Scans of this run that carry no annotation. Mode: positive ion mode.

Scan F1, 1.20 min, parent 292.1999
Ion m/z: 80.9530 91.0571 95.0646 97.0563 118.0910 119.0541 120.0520 147.0460 148.0469 153.1272 161.0769 204.0963 205.1060
RelativeIntensity: 294 1471 312 331 294 4521 412 10000 873 299 267 652 516

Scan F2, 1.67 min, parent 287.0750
Ion m/z: 84.0855 95.0298 95.0636 97.0374 110.0295 112.0546 113.0500 121.0811 135.0948 136.0640 137.0635 137.1093 154.0738 155.0792 161.1090 167.0843 168.0904 180.0615 182.1078 210.0959 212.0777 227.1062
RelativeIntensity: 462 877 510 691 348 6509 596 605 338 10000 762 696 1249 386 443 1835 862 391 424 481 1015 682

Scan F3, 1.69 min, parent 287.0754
Ion m/z: 83.0676 84.0517 95.0296 95.0662 97.0369 111.0928 112.0175 112.0551 115.0412 119.0402 122.0831 136.0649 137.0471 137.0662 154.0770 163.0869 167.0835 181.1002 196.0048 203.1199 227.1004 273.9972
RelativeIntensity: 324 467 604 334 398 359 354 4976 403 437 521 10000 417 869 953 417 1685 614 329 363 1213 334

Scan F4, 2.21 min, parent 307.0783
Ion m/z: 120.0853 130.0312 135.0321 136.0650 137.0698 144.0012 152.0590 153.0441 158.0325 160.0437 162.0949 164.0858 171.0134 171.0784 176.0886 184.0410 259.1007 262.1337 263.8528 280.0711
RelativeIntensity: 630 370 843 10000 861 382 7271 3167 1104 431 443 358 358 424 346 370 467 388 370 497

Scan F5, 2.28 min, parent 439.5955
Ion m/z: 97.0340 98.0679 112.0545 113.0508 136.0643 137.0643 154.1303 157.0766 165.0580 182.0818 188.0695 193.0479 197.1260 208.0684 213.0218 226.0845 236.1321 287.0477 303.8982 348.0681 356.1030 437.2459
RelativeIntensity: 1350 603 8057 1226 10000 786 632 641 1504 603 623 1484 958 1092 632 1035 623 690 623 3276 641 843

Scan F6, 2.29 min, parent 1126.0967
Ion m/z: 145.1549 146.0623 188.0706 189.0758 205.0984 206.1001 448.9845 478.0827 922.0117 923.0208
RelativeIntensity: 211 606 9609 800 10000 1171 203 211 1384 228

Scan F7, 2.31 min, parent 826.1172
Ion m/z: 146.0637 159.0966 188.0707 189.0732 205.0963 206.1055 229.0896 268.1031 621.9406 622.0284 623.0256 624.0206 625.0278
RelativeIntensity: 500 481 6812 1248 2673 358 350 226 238 10000 1633 465 230

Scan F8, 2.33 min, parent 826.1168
Ion m/z: 146.0624 152.0595 188.0726 189.0758 203.0493 205.0967 206.1012 352.0472 408.0624 481.9562 567.2603 595.0826 622.0311 623.0318 624.0341 750.1097
RelativeIntensity: 690 234 5078 918 231 3076 371 290 228 205 208 202 10000 1611 264 202

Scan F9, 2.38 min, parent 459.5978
Ion m/z: 97.0319 111.0527 112.0544 136.0645 137.0650 152.0587 153.0618 188.0696 193.0482 196.0345 205.0898 205.1058 211.1582 215.1419 226.0858 228.1388 232.0819 312.0858 330.0496 348.0666 377.1967 444.0927
RelativeIntensity: 1619 438 4658 7402 875 10000 1511 432 750 474 504 546 468 426 432 605 617 438 959 2603 468 1043

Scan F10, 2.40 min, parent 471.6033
Ion m/z: 97.0315 102.0600 116.0728 127.0564 129.1073 130.1056 136.0652 137.0661 152.0592 153.0560 167.0134 188.0664 189.0899 211.1034 250.0906 252.0655 262.0379 296.0456 296.1554 304.0664 348.0683 462.1153
RelativeIntensity: 611 301 358 371 305 462 10000 584 5815 532 366 358 427 493 663 501 384 366 340 310 1069 532

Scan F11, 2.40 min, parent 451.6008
Ion m/z: 95.0288 97.0310 112.0535 136.0644 148.0597 159.0922 163.0916 164.1225 176.9890 181.0546 195.0625 205.0995 232.0849 244.0895 249.0698 252.0738 280.0561 312.0545 330.0635 331.0663 348.0756 348.1910
RelativeIntensity: 673 1476 5903 10000 1005 611 576 611 629 629 655 725 655 594 751 751 620 1179 1816 620 2445 673

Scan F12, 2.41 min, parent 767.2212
Ion m/z: 132.1061 136.0706 227.1146 252.0694 253.0717 264.0992 274.1336 302.1436 384.1132 385.1219 386.1100
RelativeIntensity: 237 263 226 4368 485 230 211 226 10000 1726 367

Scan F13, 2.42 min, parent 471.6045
Ion m/z: 97.0348 129.0991 135.0342 136.0650 137.0589 152.0583 153.0421 189.0813 217.0843 245.1109 248.0866 250.0948 285.1491 330.0600 348.0658 444.0849 462.0917
RelativeIntensity: 1093 260 207 10000 222 5908 204 245 207 204 285 262 265 651 500 285 209

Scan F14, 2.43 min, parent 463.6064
Ion m/z: 97.0332 129.1100 136.0645 137.0679 152.0613 199.1175 250.0934 261.1431 262.1371 330.0620 348.0714 381.2097 462.1046
RelativeIntensity: 999 231 10000 765 277 236 593 323 202 1106 1014 202 316

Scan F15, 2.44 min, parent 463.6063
Ion m/z: 97.0346 120.0854 129.1023 130.0929 132.1042 134.1018 136.0413 136.0641 137.0699 152.0614 162.0271 173.0916 188.0180 231.1083 237.0842 250.0948 261.1407 282.1157 330.0678 334.1381 365.0791 444.1024
RelativeIntensity: 1725 334 631 326 380 351 619 10000 334 974 413 499 330 334 450 1048 685 359 499 363 338 313

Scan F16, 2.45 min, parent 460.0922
Ion m/z: 97.0310 112.0528 113.0427 126.0688 129.1062 136.0640 139.0401 152.0590 153.0640 177.1056 186.0882 188.0760 201.0643 209.1293 213.0965 215.1455 241.0758 261.1512 266.1152 300.1449 330.0505 348.0714
RelativeIntensity: 1793 910 1437 1231 928 10000 580 7896 1187 589 714 803 651 678 892 723 972 678 660 580 1061 2301

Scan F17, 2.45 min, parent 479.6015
Ion m/z: 110.0770 136.0618 146.0430 147.0837 152.0588 153.0439 162.0817 171.0741 175.1163 185.0903 192.0880 194.0974 202.1137 231.0586 261.1451 269.1164 305.1635 315.1119 330.0454 348.0681 400.0227 477.2147
RelativeIntensity: 934 2737 654 663 10000 607 654 728 728 654 542 654 663 532 1382 607 645 635 542 598 579 1410

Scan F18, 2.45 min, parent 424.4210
Ion m/z: 119.0303 130.0544 136.0666 137.0632 140.0858 146.1258 152.0585 162.1085 172.0433 201.1136 203.0635 207.1143 215.1404 216.0881 250.0975 252.0732 339.1553 343.2168 348.1439 352.0285 368.0075 392.0167
RelativeIntensity: 614 538 10000 728 652 561 5679 493 493 857 599 531 842 493 735 500 508 546 500 554 576 569

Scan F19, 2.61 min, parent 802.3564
Ion m/z: 86.1007 183.1495 185.0939 213.0882 216.0931 242.1568 243.1072 326.1701 327.1332 437.2248 454.2267 455.2370 457.2445 459.1846 460.1698 477.1949 478.1938 551.2516 568.2704 669.3207 785.3534 802.3585
RelativeIntensity: 1510 1881 1583 3652 875 978 1583 5078 1006 858 5781 1098 927 1470 1155 3870 1287 1183 1962 2761 1310 10000

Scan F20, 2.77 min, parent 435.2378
Ion m/z: 102.0598 130.0543 136.0741 140.0755 169.0958 185.0947 203.1023 204.1055 210.0797 211.1514 231.0965 232.0977 244.1661 266.1158 302.1336 325.1888 358.2006 374.1190 386.2393 393.2444 395.2242 396.2273
RelativeIntensity: 2014 1398 1493 2686 1699 1521 10000 1753 1356 1849 5303 1713 6138 2041 2452 2576 2261 1466 1493 1959 2932 2261

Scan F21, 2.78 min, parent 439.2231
Ion m/z: 110.0737 115.0896 129.1018 131.0656 143.1232 171.1109 187.0711 215.1393 216.1424 227.1042 235.1081 266.1448 351.2506 354.1708 375.2300 378.1455 393.2434 395.2300 396.1404 424.1529 437.1761 437.2360
RelativeIntensity: 3149 1126 1277 1107 1996 1192 1164 4626 1192 1410 1183 1533 1041 1097 1013 1486 1154 1486 1116 1041 1344 10000

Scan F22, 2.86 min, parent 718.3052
Ion m/z: 129.1037 185.0896 201.0686 204.0890 209.0939 213.0898 226.1198 228.1801 244.1317 245.1271 288.1215 297.1544 302.1168 339.1676 341.1732 357.1874 362.1345 435.1438 454.2207 527.2565 569.2415 718.3134
RelativeIntensity: 10000 992 776 1001 724 2183 4805 724 5132 1423 768 803 897 966 1812 1044 5132 707 880 716 975 3398

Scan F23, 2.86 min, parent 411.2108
Ion m/z: 94.0710 107.0539 110.0659 110.0757 129.1072 134.0998 136.0626 137.0661 157.0598 162.0430 162.0994 188.0925 203.0837 206.0432 207.0908 209.0967 218.0671 278.1187 281.0950 306.1366 324.1396 352.1369
RelativeIntensity: 663 694 724 912 1652 1177 10000 807 679 5522 679 860 1154 807 709 694 1011 837 1003 958 1191 845

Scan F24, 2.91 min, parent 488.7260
Ion m/z: 86.1046 110.0738 120.0840 121.0878 129.0713 129.1077 158.0954 177.1030 185.0996 187.1114 191.1187 199.1078 205.0972 219.1114 255.1438 256.1453 272.1701 276.1331 343.2088 344.2158 458.2329 459.2329
RelativeIntensity: 993 1296 10000 1081 1246 2791 734 1919 877 932 1263 828 789 734 1870 1241 1754 2593 4231 739 1219 761

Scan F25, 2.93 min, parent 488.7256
Ion m/z: 84.0500 84.0851 120.0856 136.0635 175.1224 177.1024 187.1092 187.1430 191.1157 201.1254 205.0999 213.0880 229.1546 231.1013 245.1145 255.1449 272.1714 276.1344 277.1295 287.1298 343.2140 344.2131
RelativeIntensity: 1195 1010 10000 1125 979 1226 1164 1064 941 956 1133 1542 1265 979 1357 1164 987 2898 1311 925 1511 1349

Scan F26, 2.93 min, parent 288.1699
Ion m/z: 96.0772 99.0131 128.0633 129.0730 130.0739 141.0598 144.0809 147.0498 155.0778 156.0850 157.0863 167.0721 168.0827 169.0762 182.0847 183.0933 184.0979 185.0968 186.0822 194.0604 229.0968 230.1025
RelativeIntensity: 483 444 1381 5723 600 541 1039 493 1835 9204 932 2385 4214 1595 1532 10000 946 898 532 1200 927 444

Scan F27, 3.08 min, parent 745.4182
Ion m/z: 110.0707 128.0939 214.1254 216.0846 224.0945 226.1196 342.1398 348.0797 384.1644 389.2050 399.2296 414.2570 462.2025 481.2686 486.2690 532.2891 538.2593 619.3649 696.3541 704.4069 742.3794 745.4161
RelativeIntensity: 787 485 457 703 1055 534 478 612 464 471 745 570 626 492 591 527 492 612 464 464 682 10000

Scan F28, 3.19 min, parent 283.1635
Ion m/z: 85.0843 86.0670 108.0746 109.0795 123.0937 126.0594 133.0718 149.0723 151.0899 154.1254 161.0613 168.0606 177.1425 205.1409 214.0971 223.1440 224.1446 226.1529 228.9939 237.1578 265.1586 266.0995
RelativeIntensity: 365 437 383 4602 316 730 320 338 2019 352 302 297 2208 311 703 10000 775 293 338 536 685 324

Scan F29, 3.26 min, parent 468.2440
Ion m/z: 84.0861 110.0781 120.0810 129.1045 136.0763 143.1227 185.0921 195.1050 217.0853 226.1180 226.1560 234.1050 244.1254 277.1113 314.1358 323.1669 331.1601 332.1673 341.1830 373.2177 422.2367 459.2525
RelativeIntensity: 2830 1188 1738 4009 1665 1406 1310 1204 1957 7153 2094 1553 2239 1180 3984 1658 10000 1658 1738 2045 1455 1431

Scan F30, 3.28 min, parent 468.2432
Ion m/z: 84.0861 86.1016 102.0620 120.0844 129.1063 185.0941 195.0802 195.1136 198.1229 199.1199 201.1227 216.0984 217.0807 226.1189 226.1510 227.1204 244.1321 314.1360 323.1648 331.1581 433.2105 459.2556
RelativeIntensity: 4624 5215 1814 2583 8203 1947 2365 2279 3230 2032 2517 2156 1671 8203 5063 2563 1871 3152 1985 10000 2289 2175

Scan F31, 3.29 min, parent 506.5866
Ion m/z: 86.1039 115.0902 129.1041 143.0481 155.0807 185.0560 195.1173 203.0677 213.1626 226.1189 226.1554 231.0611 234.1077 244.1296 277.1177 314.1330 331.1591 332.1660 355.1986 459.2516 474.2753 502.2641
RelativeIntensity: 1830 1902 5293 1713 1428 9575 1108 6748 1450 5132 7549 5591 1210 1661 1647 4277 10000 1647 1181 2668 1392 2303

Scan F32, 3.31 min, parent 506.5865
Ion m/z: 84.0874 86.1038 110.0759 115.0911 120.0821 129.1069 167.0839 185.0565 185.1614 198.1258 203.0652 226.1161 226.1555 231.0623 234.0990 244.1261 313.1524 314.1344 331.1595 332.1565 433.2028 502.2676
RelativeIntensity: 1648 2681 1539 1658 1305 2881 1160 6992 1567 2256 5806 5244 5063 4890 1214 3062 1205 1830 10000 1313 1395 2029

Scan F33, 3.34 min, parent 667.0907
Ion m/z: 143.1233 144.1224 148.0607 159.0773 171.1142 187.0724 189.0903 215.1020 217.0802 227.0678 228.0657 245.0770 258.1065 286.0990 288.1195 298.1046 316.1135 317.1115 385.2050 387.1504 486.2098 622.0255
RelativeIntensity: 1708 755 905 2289 1636 2487 1055 1019 1600 2571 839 2505 1965 815 4121 1797 10000 2229 713 7070 1151 964

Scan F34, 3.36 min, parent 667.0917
Ion m/z: 129.1074 130.0532 143.1207 159.0790 171.1149 187.0731 187.1088 189.0885 215.1054 217.0842 227.0675 245.0780 258.1073 288.1181 289.1235 298.1000 316.1130 317.1137 357.1867 387.1488 388.1534 486.2183
RelativeIntensity: 647 714 1895 723 873 1932 1050 940 1152 795 5073 3325 2240 3435 914 673 10000 1677 644 4397 873 992

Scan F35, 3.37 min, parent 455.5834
Ion m/z: 102.0610 110.0754 120.0836 129.1058 130.0550 147.0805 147.1112 173.0964 199.0760 213.0905 215.1386 216.1445 226.1189 240.1357 241.1332 255.1516 263.1368 268.1597 275.2079 313.1596 344.1340 430.2075
RelativeIntensity: 1456 841 1364 10000 1324 1036 1324 1129 1355 2321 1862 942 2079 1666 1044 1052 1028 1145 1090 872 1199 927

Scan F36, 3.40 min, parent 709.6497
Ion m/z: 84.0516 106.0522 129.1060 130.0500 130.1070 157.0980 183.1537 187.0721 195.0773 209.0894 213.0867 215.1393 216.1294 217.0782 226.1209 227.0971 230.1160 240.1325 244.1285 258.1092 387.1805 442.2125
RelativeIntensity: 1181 1486 10000 1499 1071 928 1967 947 999 1025 1746 980 1051 1552 2415 844 902 2388 1589 1142 947 1298

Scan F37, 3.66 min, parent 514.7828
Ion m/z: 86.1024 110.0738 127.0522 129.1058 145.0650 147.1178 159.0894 171.1141 173.0587 173.1283 187.1087 215.1003 226.1570 244.1223 246.1812 272.1266 284.1204 302.1251 343.2308 344.2395 387.1519 456.3257
RelativeIntensity: 2056 1037 1418 3245 1959 1013 1261 970 1995 1104 3323 3274 7539 1553 2717 1741 825 1383 10000 1049 1874 1055

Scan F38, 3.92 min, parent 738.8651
Ion m/z: 86.1018 100.0815 136.0780 152.0577 169.0970 188.1125 211.1512 214.1571 215.1056 217.1243 226.1235 233.1321 244.1279 245.1297 246.1387 290.0881 316.1544 332.1564 332.1908 371.1834 575.2819 619.8752
RelativeIntensity: 831 582 2378 598 798 607 948 607 707 723 648 731 10000 1272 1238 557 740 997 565 573 1263 640

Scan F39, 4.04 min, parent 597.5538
Ion m/z: 120.0853 129.1037 153.1017 171.1133 181.0984 212.1005 217.1331 221.1266 222.1272 226.1178 226.1584 229.1545 244.1266 249.1220 297.1206 314.1436 331.1609 432.1803 456.2616 457.2281 474.2905 574.2849
RelativeIntensity: 2142 1813 614 794 644 607 637 10000 891 1288 966 704 929 1333 659 577 1356 771 644 584 577 637

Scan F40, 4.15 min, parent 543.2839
Ion m/z: 84.0867 120.0846 127.0802 129.1048 159.0972 185.1652 187.0878 199.1077 200.1143 201.1048 201.1255 231.1493 243.0922 245.1275 264.1280 265.1155 276.1719 281.1082 331.1165 471.2186 530.2944 531.2977
RelativeIntensity: 731 5669 1000 10000 1331 922 1009 1052 835 1453 991 696 1313 1531 687 974 2122 2096 756 704 1061 1531

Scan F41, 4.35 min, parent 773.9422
Ion m/z: 337.2523 355.2682 462.2663 463.2721 480.2759 481.2777 482.2729 483.2826 498.2405 498.2876 499.2903 500.2845 516.2974 517.2974
RelativeIntensity: 279 216 1625 850 10000 2793 1046 460 261 1887 805 370 960 337

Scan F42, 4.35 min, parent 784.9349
Ion m/z: 355.2628 450.2683 462.2706 463.2662 464.2580 480.2749 481.2056 481.2795 482.2794 498.2876 499.2926 500.2892 516.2277 516.2681 516.3062 517.2905 518.3090 534.3302 538.2178 538.2759 539.2834 540.2702
RelativeIntensity: 490 265 1724 739 299 10000 285 2827 1052 2512 618 323 269 584 1565 450 356 561 265 2452 356 487

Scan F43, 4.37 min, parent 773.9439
Ion m/z: 122.1076 126.0289 213.1541 263.1073 288.1241 337.2542 355.2622 462.2699 463.2690 464.2848 478.2628 480.2748 481.2786 482.2757 483.2768 498.2854 499.3010 500.2907 516.2991 517.3042
RelativeIntensity: 218 467 203 259 218 223 688 2087 752 334 298 10000 3877 739 275 2915 534 331 724 531

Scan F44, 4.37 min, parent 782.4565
Ion m/z: 126.0270 159.0943 337.2416 355.2589 462.2681 463.2737 465.2646 480.2758 481.2799 482.2291 482.2780 484.2822 496.2582 498.2822 499.2935 514.2825 516.2916 517.2922 518.3026 533.3384 538.2789 539.2883
RelativeIntensity: 494 264 490 271 2074 389 470 10000 2527 301 737 349 349 2338 714 781 1749 971 362 632 1431 379

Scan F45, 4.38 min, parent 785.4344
Ion m/z: 102.0588 272.0913 277.1640 337.2507 454.2353 462.2609 463.2654 464.2851 480.2750 481.2782 482.2797 497.9309 498.2881 499.3013 500.2852 516.2978 517.2983 533.3338 536.2750 538.2253 538.2768 539.2856
RelativeIntensity: 718 523 325 573 438 1128 469 474 10000 2788 1101 316 2112 867 510 1846 916 424 316 749 2771 1625

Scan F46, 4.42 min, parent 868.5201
Ion m/z: 86.1019 104.0599 120.0885 129.1049 136.0829 147.0677 147.1204 173.1399 181.0872 187.1514 189.1655 191.1460 207.1725 260.1116 299.1940 317.2059 335.2201 336.2245 337.2519 353.2313 354.2323 355.2392
RelativeIntensity: 259 266 293 522 334 263 300 580 781 269 549 607 498 481 355 1561 2510 290 286 10000 2664 433

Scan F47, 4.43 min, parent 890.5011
Ion m/z: 104.0575 126.0273 132.0158 233.1210 301.1013 342.2295 353.2317 354.2229 357.2015 358.2054 375.2109 393.2258 481.2859 500.2636 502.2590 520.2720 536.2655 537.2621 538.2755 539.2751 540.2816 888.2888
RelativeIntensity: 677 663 526 555 692 584 692 677 844 685 2754 966 541 627 1197 2927 2257 1342 10000 2300 649 930

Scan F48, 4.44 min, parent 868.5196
Ion m/z: 85.0307 101.0750 122.0695 136.0776 157.1010 173.1351 181.0851 185.0725 189.1667 201.1207 227.1100 235.1212 272.1684 317.2115 318.2111 335.2214 351.2055 353.2291 354.2374 355.2363 631.3199 855.4386
RelativeIntensity: 626 692 617 817 601 684 851 617 851 1743 842 967 684 1685 826 5063 692 10000 1843 651 601 626

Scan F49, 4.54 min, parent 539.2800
Ion m/z: 84.0824 130.0868 147.1164 148.0058 149.0081 200.1466 201.1609 337.2563 357.1936 376.2595 377.2364 395.2517 411.2520 413.2619 483.3526 484.2455 484.3547 501.3591 502.2430 503.2556 520.2686 537.3922
RelativeIntensity: 491 912 1710 10000 581 479 670 440 453 995 568 1034 1085 925 759 1340 612 1008 651 957 740 1315

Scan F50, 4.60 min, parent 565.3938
Ion m/z: 114.1072 115.0536 115.0920 116.0752 126.0845 143.1224 158.0911 175.1200 176.1156 197.1250 199.1485 319.2467 324.1338 337.2481 338.2489 494.3355 495.3420 496.1561 529.3796 547.3810 548.3890 565.3942
RelativeIntensity: 160 194 366 177 166 164 499 1093 183 173 406 276 177 324 349 438 231 183 282 634 585 10000

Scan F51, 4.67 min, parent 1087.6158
Ion m/z: 462.2619 480.2755 498.2828 516.3016 517.3022 533.3279 534.3322 538.2763 539.2797 540.2773 551.2021 560.2745 1031.5826 1032.5769 1033.5287 1033.6083 1051.5408 1053.5753 1054.5796 1069.5037 1070.5354 1075.5649
RelativeIntensity: 2384 2021 809 1525 1351 1284 648 10000 2418 882 1418 1217 626 782 782 670 631 3350 1815 759 832 1267

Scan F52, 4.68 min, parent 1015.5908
Ion m/z: 126.0271 185.1590 199.1396 241.1386 337.2473 354.1748 462.1803 462.2688 463.2668 464.2745 480.2809 481.2349 481.2723 482.2812 483.1090 498.2887 499.2870 516.2998 517.2903 538.2772 560.2584 1000.3978
RelativeIntensity: 562 762 609 667 1438 819 724 10000 5352 2438 7144 924 1438 1181 581 9561 1753 2942 2551 1238 619 591

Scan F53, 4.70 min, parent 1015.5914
Ion m/z: 131.0901 147.0898 152.0635 229.1021 337.2524 347.1726 456.2242 462.2664 463.2664 464.2735 480.2799 481.2766 498.2881 499.2923 500.2907 516.2938 517.2789 518.3104 539.2615 554.5161
RelativeIntensity: 419 399 499 386 1024 492 485 10000 2307 1337 9375 2108 5991 2920 864 3643 386 771 392 446

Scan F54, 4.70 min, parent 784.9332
Ion m/z: 103.0567 227.1441 337.2528 338.2792 415.2029 462.2656 463.2657 464.2842 465.2799 480.2774 481.2918 498.2916 499.2804 516.2983 518.3196 520.2722 534.3260 537.3944 538.2770 539.2760 539.3338 540.2776
RelativeIntensity: 539 635 1689 587 579 4529 2140 595 507 5054 748 3733 1086 3362 539 1907 547 491 10000 2366 635 555

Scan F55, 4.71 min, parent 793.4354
Ion m/z: 85.0333 126.0304 129.1033 175.1487 229.1196 260.1044 462.2646 463.2634 464.2701 480.2761 481.2736 498.2859 499.2919 516.2990 517.2985 518.2910 533.3316 535.3168 538.2784 539.2776 540.2786 554.2480
RelativeIntensity: 757 747 881 766 651 699 3765 1801 1169 4282 1456 4263 1198 6245 2156 1053 2356 661 10000 1342 1178 737

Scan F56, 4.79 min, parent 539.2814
Ion m/z: 148.0052 150.0048 166.0085 319.2470 337.2513 359.2305 376.1505 377.2482 395.2509 396.2578 413.2646 462.2627 463.2657 466.2791 484.2477 485.2492 486.2473 502.2553 503.2599 504.2663 520.2595 521.2670
RelativeIntensity: 10000 657 417 673 1065 728 392 408 2201 1136 2084 374 366 396 3560 2230 1414 2332 1035 547 1111 762

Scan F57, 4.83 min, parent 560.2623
Ion m/z: 84.0823 128.0683 129.1039 135.0032 139.0913 160.0956 165.1276 180.0725 183.1309 205.1056 211.1519 213.0353 231.0554 233.0547 237.1250 278.1543 295.1927 417.3431 471.1154 558.2392 558.2758 560.2592
RelativeIntensity: 500 427 1074 596 530 508 559 537 434 471 449 471 500 493 449 515 456 464 478 478 486 10000

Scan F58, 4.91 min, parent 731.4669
Ion m/z: 102.0624 127.0948 130.0599 184.1158 186.1277 201.1515 300.1646 321.6507 329.1666 338.1902 360.1823 375.1789 375.2236 376.2364 377.2259 378.2307 379.2327 389.2339 399.2083 456.1342 463.0121 485.3162
RelativeIntensity: 409 350 361 350 366 350 313 323 345 334 356 419 1411 334 10000 1368 419 323 488 414 377 356

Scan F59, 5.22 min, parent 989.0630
Ion m/z: 104.0571 114.0600 136.0776 186.0900 201.0902 218.1522 229.0842 244.0914 245.0901 246.1103 319.1972 357.1441 358.1420 450.2393 470.2185 471.2284 571.2795 581.2746 709.3347 710.3405 746.3413 808.4045
RelativeIntensity: 2163 2129 2910 3206 1998 3796 3831 10000 2015 3848 6245 7002 4084 2937 6343 2764 3779 2441 3979 2258 3120 2842

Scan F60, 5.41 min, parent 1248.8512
Ion m/z: 186.0726 329.1054 358.1460 373.2703 426.3192 427.3233 431.2721 432.2888 449.2866 462.2627 470.2169 817.5737 818.5898 819.5897 835.6194 839.5703 840.5658 841.5670 1012.1060 1061.2411 1138.4464 1243.8718
RelativeIntensity: 540 467 475 1044 1927 1475 5972 876 715 460 635 774 767 482 934 10000 3760 2183 438 482 526 671

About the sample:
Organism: Mus musculus
Instrument: maXis 4G
Preparation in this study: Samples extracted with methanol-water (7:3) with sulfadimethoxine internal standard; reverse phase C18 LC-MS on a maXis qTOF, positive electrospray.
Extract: methanol-water (7:3)
Material: jejunum
Treatment: taurocholic acid gavage
Title: Bile acids gavage experiment
Accession: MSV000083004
